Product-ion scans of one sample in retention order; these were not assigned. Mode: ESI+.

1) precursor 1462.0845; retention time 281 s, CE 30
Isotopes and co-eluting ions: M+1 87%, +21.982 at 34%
VERY STRONG (>70%): 184.073
MEDIUM (10-30%): 86.096
WEAK (<10%): 125.000; 304.193; 706.539; 756.554; 1462.081

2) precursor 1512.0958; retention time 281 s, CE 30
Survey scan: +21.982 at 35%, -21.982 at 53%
VERY STRONG (>70%): 184.073
MEDIUM (10-30%): 86.096; 706.540; 806.568
WEAK (<10%): 125.000; 146.982; 304.199; 756.544

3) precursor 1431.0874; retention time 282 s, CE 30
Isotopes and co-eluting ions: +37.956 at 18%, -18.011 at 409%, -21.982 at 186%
VERY STRONG (>70%): 542.488; 725.556; 728.523
STRONG (30-70%): 86.096; 146.982; 666.486
MEDIUM (10-30%): 304.189; 304.231; 545.450; 669.442; 711.947; 1431.072
WEAK (<10%): 121.053; 135.889; 198.090; 198.191; 1071.699

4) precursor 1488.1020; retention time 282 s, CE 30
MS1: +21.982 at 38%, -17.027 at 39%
VERY STRONG (>70%): 184.073
MEDIUM (10-30%): 86.097; 706.537; 782.568
WEAK (<10%): 125.000; 1488.109

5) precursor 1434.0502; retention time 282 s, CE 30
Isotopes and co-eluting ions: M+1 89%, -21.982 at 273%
VERY STRONG (>70%): 146.982; 728.520
STRONG (30-70%): 545.454
MEDIUM (10-30%): 86.097; 523.473; 669.444; 1434.054
WEAK (<10%): 80.944; 95.086; 109.101; 184.073; 198.088; 304.193; 376.865; 441.240; 547.577; 714.182; 720.554; 728.666

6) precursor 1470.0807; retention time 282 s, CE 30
VERY STRONG (>70%): 184.073
MEDIUM (10-30%): 86.096; 706.540
WEAK (<10%): 125.000; 146.982; 304.207; 764.554; 1470.073

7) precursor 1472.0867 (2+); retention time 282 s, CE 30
VERY STRONG (>70%): 184.073
MEDIUM (10-30%): 86.096; 185.076; 1472.072
WEAK (<10%): 72.097; 111.482; 134.640; 146.982; 198.089; 232.327; 250.674; 269.104; 304.226; 306.110; 309.773; 337.292; 365.710; 414.309; 706.529; 707.538; 711.989

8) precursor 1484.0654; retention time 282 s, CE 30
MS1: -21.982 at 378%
VERY STRONG (>70%): 146.982; 184.074; 728.517
STRONG (30-70%): 86.096; 304.194; 595.467; 778.534
MEDIUM (10-30%): 523.478; 545.452; 669.448; 707.549; 719.458; 1484.071
WEAK (<10%): 185.076

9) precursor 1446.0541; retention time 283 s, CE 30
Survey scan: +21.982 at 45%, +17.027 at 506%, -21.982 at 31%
VERY STRONG (>70%): 184.074
MEDIUM (10-30%): 86.096; 304.223; 706.535
WEAK (<10%): 99.007; 144.859; 146.982; 304.186; 1066.904; 1141.280

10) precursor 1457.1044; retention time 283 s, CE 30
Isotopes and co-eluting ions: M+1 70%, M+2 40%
VERY STRONG (>70%): 751.568
STRONG (30-70%): 86.096; 146.981; 304.222; 568.505; 692.496; 728.513
MEDIUM (10-30%): 77.943; 184.074; 355.161; 437.428; 545.458; 560.840; 571.138; 710.612; 715.918

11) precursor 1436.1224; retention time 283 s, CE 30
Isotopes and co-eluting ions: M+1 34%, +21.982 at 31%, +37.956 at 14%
VERY STRONG (>70%): 184.073
MEDIUM (10-30%): 86.096
WEAK (<10%): 125.000; 146.982; 185.077; 706.543; 707.542; 728.516; 729.508; 730.519

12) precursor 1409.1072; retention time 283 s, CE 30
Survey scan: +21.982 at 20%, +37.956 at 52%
VERY STRONG (>70%): 184.073
WEAK (<10%): 86.097; 125.000; 304.200; 703.578; 706.540; 1409.087

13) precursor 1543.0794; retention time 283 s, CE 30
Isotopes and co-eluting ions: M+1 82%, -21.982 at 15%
VERY STRONG (>70%): 184.073
MEDIUM (10-30%): 86.096; 304.215; 706.532
WEAK (<10%): 70.930; 88.741; 115.621; 147.713; 162.409; 163.526; 199.528; 241.739; 272.979; 290.041; 401.459; 713.009; 728.514; 852.321; 882.826; 905.743; 966.185; 1125.726

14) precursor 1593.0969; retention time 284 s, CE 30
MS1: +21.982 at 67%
VERY STRONG (>70%): 184.074
STRONG (30-70%): 304.215
WEAK (<10%): 80.056; 86.096; 139.836; 146.982; 164.552; 204.255; 226.373; 347.157; 359.755; 618.580; 668.713; 706.540; 710.673; 909.275

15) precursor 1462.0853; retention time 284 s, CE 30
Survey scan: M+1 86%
VERY STRONG (>70%): 184.073
MEDIUM (10-30%): 756.556
WEAK (<10%): 86.096; 125.000; 304.227; 706.542; 1462.091

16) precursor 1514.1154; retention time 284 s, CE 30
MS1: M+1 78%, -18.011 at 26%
VERY STRONG (>70%): 184.073
WEAK (<10%): 86.097; 125.000; 304.222; 706.535; 808.582; 1514.123

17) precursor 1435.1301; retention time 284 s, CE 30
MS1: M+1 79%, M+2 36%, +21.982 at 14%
VERY STRONG (>70%): 184.073
MEDIUM (10-30%): 86.096
WEAK (<10%): 125.000; 146.982; 304.199; 706.534; 728.518; 729.579; 889.596

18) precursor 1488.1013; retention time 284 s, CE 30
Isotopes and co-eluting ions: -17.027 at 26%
VERY STRONG (>70%): 184.073
MEDIUM (10-30%): 86.097; 706.534; 782.564
WEAK (<10%): 125.000; 304.230; 1488.084

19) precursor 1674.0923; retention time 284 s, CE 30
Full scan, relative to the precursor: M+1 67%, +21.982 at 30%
VERY STRONG (>70%): 577.518; 651.534; 652.538
MEDIUM (10-30%): 71.086; 79.054; 81.070; 83.086; 85.101; 91.055; 93.070; 95.086; 97.101; 109.101; 304.213
WEAK (<10%): 72.502; 86.097; 105.070; 107.085; 111.117; 117.070; 119.086; 121.102; 131.086; 135.116; 155.010; 341.307; 601.513; 1473.289

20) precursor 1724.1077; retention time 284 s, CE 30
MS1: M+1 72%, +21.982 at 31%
VERY STRONG (>70%): 577.519; 651.534; 652.537
STRONG (30-70%): 627.535
MEDIUM (10-30%): 71.086; 81.070; 83.085; 91.054; 93.070; 95.086; 109.101; 339.291; 341.305
WEAK (<10%): 79.054; 85.101; 97.101; 105.070; 107.085; 117.070; 119.086; 121.101; 123.117; 131.086; 133.101; 135.117; 304.190; 304.230; 577.419

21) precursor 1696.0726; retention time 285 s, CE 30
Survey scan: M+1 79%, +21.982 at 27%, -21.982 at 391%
VERY STRONG (>70%): 283.019
STRONG (30-70%): 859.529
MEDIUM (10-30%): 207.999; 577.517
WEAK (<10%): 70.050; 81.070; 83.727; 86.096; 95.086; 98.611; 120.966; 184.073; 225.417; 261.642; 262.237; 265.009; 304.192; 304.230; 347.434; 599.499; 673.520; 674.520; 745.801; 858.520

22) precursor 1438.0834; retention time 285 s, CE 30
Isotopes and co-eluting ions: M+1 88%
VERY STRONG (>70%): 184.073
MEDIUM (10-30%): 86.096
WEAK (<10%): 125.000; 304.228; 706.541; 732.552; 1438.085

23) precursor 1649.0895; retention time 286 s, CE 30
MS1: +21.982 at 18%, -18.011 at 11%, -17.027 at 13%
VERY STRONG (>70%): 627.535
STRONG (30-70%): 304.215
WEAK (<10%): 89.395; 110.549; 127.681; 185.182; 330.908; 713.732; 1414.694

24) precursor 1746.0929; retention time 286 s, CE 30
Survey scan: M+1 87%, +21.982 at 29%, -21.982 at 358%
VERY STRONG (>70%): 283.019
STRONG (30-70%): 859.529; 909.549
MEDIUM (10-30%): 207.998; 649.525
WEAK (<10%): 81.070; 84.570; 86.096; 86.980; 95.086; 120.966; 203.053; 265.010; 286.990; 304.193; 577.513; 627.526; 673.519; 710.622; 858.538

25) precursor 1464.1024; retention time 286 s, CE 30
VERY STRONG (>70%): 184.073
MEDIUM (10-30%): 732.554
WEAK (<10%): 86.096; 125.000; 1464.100

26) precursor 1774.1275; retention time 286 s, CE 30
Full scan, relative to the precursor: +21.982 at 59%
VERY STRONG (>70%): 627.535; 628.537
STRONG (30-70%): 341.305
MEDIUM (10-30%): 81.070; 85.101; 91.054; 95.086; 342.309
WEAK (<10%): 71.086; 79.054; 83.085; 93.070; 97.102; 105.070; 107.086; 109.101; 117.070; 119.086; 120.089; 121.101; 123.117; 133.102; 161.133; 203.180; 283.018; 286.989; 304.194; 713.856

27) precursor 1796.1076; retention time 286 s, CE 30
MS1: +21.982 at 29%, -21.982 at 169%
VERY STRONG (>70%): 283.019
STRONG (30-70%): 909.546
MEDIUM (10-30%): 649.514
WEAK (<10%): 71.085; 81.070; 95.085; 101.057; 109.102; 203.052; 286.990; 304.193; 304.230; 341.306; 627.532

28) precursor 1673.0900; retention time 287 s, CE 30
VERY STRONG (>70%): 304.189; 304.231
STRONG (30-70%): 246.420; 577.515; 601.518; 651.534; 652.541; 713.331; 1102.132
MEDIUM (10-30%): 134.595; 142.226; 164.643; 183.922

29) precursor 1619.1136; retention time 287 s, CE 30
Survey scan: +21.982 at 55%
VERY STRONG (>70%): 184.073
MEDIUM (10-30%): 304.209; 732.550; 733.556
WEAK (<10%): 86.096; 185.077

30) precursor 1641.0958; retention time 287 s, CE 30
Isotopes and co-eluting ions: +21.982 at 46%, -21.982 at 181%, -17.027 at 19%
VERY STRONG (>70%): 146.982; 754.533
STRONG (30-70%): 304.213; 755.539
MEDIUM (10-30%): 86.096; 571.473; 572.469; 695.462; 710.667
WEAK (<10%): 90.654; 92.419; 95.164; 110.146; 170.275; 211.454; 279.017; 320.974; 448.979; 771.087; 939.268

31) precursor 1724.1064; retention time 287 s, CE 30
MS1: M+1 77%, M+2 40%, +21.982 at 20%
VERY STRONG (>70%): 651.535; 652.539
STRONG (30-70%): 577.520; 627.534
MEDIUM (10-30%): 71.086; 79.054; 81.070; 91.054; 93.070; 95.086; 109.101; 304.208; 341.305
WEAK (<10%): 83.086; 85.101; 88.040; 97.101; 105.070; 107.085; 117.070; 119.086; 123.117; 131.085; 135.117; 145.101; 203.180; 713.882; 1147.162

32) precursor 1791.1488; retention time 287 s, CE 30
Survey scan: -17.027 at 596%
VERY STRONG (>70%): 627.534; 628.538
STRONG (30-70%): 341.305
MEDIUM (10-30%): 91.054; 95.085; 342.308
WEAK (<10%): 71.086; 79.054; 81.070; 83.086; 85.101; 93.070; 97.101; 105.070; 107.086; 109.101; 117.070; 119.086; 121.101; 133.101; 203.180; 304.219; 627.654; 628.423

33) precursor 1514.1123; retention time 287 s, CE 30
VERY STRONG (>70%): 184.073
MEDIUM (10-30%): 732.555; 782.567
WEAK (<10%): 86.096; 125.000; 304.219; 627.531; 1514.106

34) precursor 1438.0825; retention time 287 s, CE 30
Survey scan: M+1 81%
VERY STRONG (>70%): 184.073
MEDIUM (10-30%): 706.533; 732.554
WEAK (<10%): 86.096; 125.001; 304.196; 710.664; 1438.074

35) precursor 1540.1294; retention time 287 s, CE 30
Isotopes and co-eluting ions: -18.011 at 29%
VERY STRONG (>70%): 184.073
MEDIUM (10-30%): 86.097; 304.210
WEAK (<10%): 502.863; 712.767; 732.549; 763.409; 808.578; 817.620; 979.910; 1331.330

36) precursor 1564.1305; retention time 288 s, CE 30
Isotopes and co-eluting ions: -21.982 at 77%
VERY STRONG (>70%): 184.073
WEAK (<10%): 86.096; 125.000; 304.202; 710.691; 782.562; 832.592; 929.953; 1564.117

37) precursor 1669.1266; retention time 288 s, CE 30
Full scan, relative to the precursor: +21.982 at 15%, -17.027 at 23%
VERY STRONG (>70%): 184.073
MEDIUM (10-30%): 782.572
WEAK (<10%): 86.096; 125.000; 185.078; 304.197; 783.574

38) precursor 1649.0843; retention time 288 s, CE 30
VERY STRONG (>70%): 577.519; 578.520
STRONG (30-70%): 304.206
MEDIUM (10-30%): 83.085; 710.671
WEAK (<10%): 74.088; 80.117; 81.070; 81.421; 82.127; 87.806; 95.085; 105.286; 109.101; 115.631; 117.337; 136.397; 504.443; 538.511; 743.165; 817.459; 839.334; 1089.599; 1568.075

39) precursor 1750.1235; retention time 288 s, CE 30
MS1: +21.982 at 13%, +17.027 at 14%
VERY STRONG (>70%): 603.534; 604.537; 627.534
STRONG (30-70%): 95.086; 341.305; 628.539
MEDIUM (10-30%): 71.086; 81.070; 83.086; 91.054; 93.070; 97.101; 109.101; 121.101; 135.117; 304.206; 342.308
WEAK (<10%): 79.054; 85.101; 105.070; 107.085; 111.117; 119.085; 123.117; 133.101; 203.179; 265.254; 339.288

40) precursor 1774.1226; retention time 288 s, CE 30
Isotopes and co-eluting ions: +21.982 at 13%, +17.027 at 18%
VERY STRONG (>70%): 627.534; 628.538
STRONG (30-70%): 341.305
MEDIUM (10-30%): 71.086; 81.070; 91.054; 95.086; 119.086; 342.308
WEAK (<10%): 79.054; 83.086; 85.101; 93.070; 97.101; 105.070; 107.086; 109.101; 111.117; 117.070; 121.101; 123.117; 131.086; 133.101; 147.117; 203.179; 267.267; 269.227; 395.317

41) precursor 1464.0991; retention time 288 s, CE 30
VERY STRONG (>70%): 184.073
MEDIUM (10-30%): 732.554
WEAK (<10%): 86.096; 125.000; 1464.097

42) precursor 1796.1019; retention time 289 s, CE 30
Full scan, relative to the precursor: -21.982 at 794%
VERY STRONG (>70%): 283.019
STRONG (30-70%): 909.546; 910.550
MEDIUM (10-30%): 649.516; 650.520
WEAK (<10%): 81.070; 95.086; 203.053; 265.008; 284.024; 341.305; 627.534; 628.536

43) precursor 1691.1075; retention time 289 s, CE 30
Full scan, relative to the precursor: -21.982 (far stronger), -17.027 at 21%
VERY STRONG (>70%): 146.982; 621.484; 804.548; 805.555
STRONG (30-70%): 86.096; 622.488; 745.474
MEDIUM (10-30%): 304.193; 599.495; 746.474
WEAK (<10%): 77.308; 78.566; 81.285; 175.996; 257.940; 304.227; 375.214; 516.167; 1067.740; 1420.288; 1652.919

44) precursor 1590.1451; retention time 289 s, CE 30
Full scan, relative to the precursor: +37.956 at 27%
VERY STRONG (>70%): 184.073
MEDIUM (10-30%): 86.096
WEAK (<10%): 104.107; 125.000; 304.217; 782.566; 808.580

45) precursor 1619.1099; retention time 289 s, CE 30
VERY STRONG (>70%): 184.073
MEDIUM (10-30%): 732.552
WEAK (<10%): 86.096; 125.000; 304.222

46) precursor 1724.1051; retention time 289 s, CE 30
VERY STRONG (>70%): 651.535; 652.537
STRONG (30-70%): 577.518; 627.536
MEDIUM (10-30%): 81.070; 91.054; 95.086; 304.196
WEAK (<10%): 71.085; 93.070; 109.101; 116.212; 119.085; 126.692; 154.661; 154.890; 341.303; 712.078; 881.801; 1120.672

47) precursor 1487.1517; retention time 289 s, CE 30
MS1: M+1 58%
VERY STRONG (>70%): 184.073
MEDIUM (10-30%): 86.096
WEAK (<10%): 125.000; 304.192; 705.583; 782.572

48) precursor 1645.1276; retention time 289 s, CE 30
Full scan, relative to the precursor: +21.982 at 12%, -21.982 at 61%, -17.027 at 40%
VERY STRONG (>70%): 184.073
MEDIUM (10-30%): 304.224
WEAK (<10%): 83.403; 86.096; 87.974; 117.424; 123.206; 133.642; 231.083; 304.189; 487.152; 710.694; 782.564; 783.575; 944.403; 1173.042

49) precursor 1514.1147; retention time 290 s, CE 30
VERY STRONG (>70%): 184.073
MEDIUM (10-30%): 86.096; 732.554; 782.569
WEAK (<10%): 125.000; 1514.116

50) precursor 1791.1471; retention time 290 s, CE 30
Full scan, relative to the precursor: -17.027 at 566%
VERY STRONG (>70%): 627.536; 628.539
STRONG (30-70%): 341.305
MEDIUM (10-30%): 81.070; 91.054; 95.086; 203.179; 304.208; 342.308
WEAK (<10%): 71.086; 79.054; 83.085; 85.101; 93.070; 97.101; 105.070; 107.085; 109.101; 119.085; 121.101; 123.117; 133.100; 137.132; 147.117; 267.268; 269.227; 341.261; 712.198

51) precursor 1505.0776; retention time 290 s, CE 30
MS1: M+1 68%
VERY STRONG (>70%): 184.073
MEDIUM (10-30%): 86.096; 782.571
WEAK (<10%): 125.000; 185.077; 304.205; 783.566

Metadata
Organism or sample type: Homo sapiens
Acquired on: Thermo Q Exactive HF hybrid Orbitrap
Study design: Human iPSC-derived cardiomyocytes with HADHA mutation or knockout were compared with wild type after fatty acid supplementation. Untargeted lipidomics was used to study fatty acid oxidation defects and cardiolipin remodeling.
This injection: method: reversed phase C18, positive mode; time: 6 days; material: iPSC-derived cardiomyocytes; treatment: fatty acid supplementation; genotype: HADHA knockout; mass range: highmz
Data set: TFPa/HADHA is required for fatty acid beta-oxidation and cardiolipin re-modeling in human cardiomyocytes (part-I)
